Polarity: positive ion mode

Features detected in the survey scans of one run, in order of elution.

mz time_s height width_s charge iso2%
540.453 924 1.4e2 10 - -
489.418 924 1.4e2 4 - -
498.402 924 1.3e2 32 - -
688.662 924 9.5e1 3 1 -
700.655 924 8.0e1 5 - -
655.594 924 7.4e1 6 - -
692.708 924 5.3e1 4 - -
415.314 924 5.0e1 6 - -
137.971 924 3.9e1 7 - -
463.401 924 1.8e2 4 - -
435.375 924 1.5e2 20 - -
284.918 924 9.0e1 31 - -
527.438 924 8.8e1 17 - -
682.622 924 8.0e1 16 - -
351.279 924 7.5e1 9 - -
651.654 924 7.3e1 3 - -
712.637 924 7.1e1 4 - -
392.331 924 6.9e1 5 - -
405.333 924 5.6e1 5 - -
453.792 924 4.1e1 6 - -
117.966 924 3.7e1 4 - -
658.629 925 1.5e2 15 - -
540.443 925 1.3e2 5 - -
670.618 925 1.3e2 11 - -
512.410 925 9.9e1 6 - -
641.589 925 8.2e1 8 - -
675.660 925 6.9e1 4 - -
413.384 925 6.7e1 4 - -
101.512 925 6.2e1 45 - -
365.293 925 5.7e1 13 - -
286.909 925 5.7e1 11 - -
158.970 925 5.1e1 12 - -
224.997 925 4.4e1 7 - -
256.272 925 4.3e1 7 - -
370.351 925 4.3e1 6 - -
445.353 925 1.3e2 5 - -
664.668 925 1.2e2 10 - -
335.280 925 9.5e1 8 - -
363.284 925 7.1e1 11 - -
270.283 925 5.2e1 3 - -
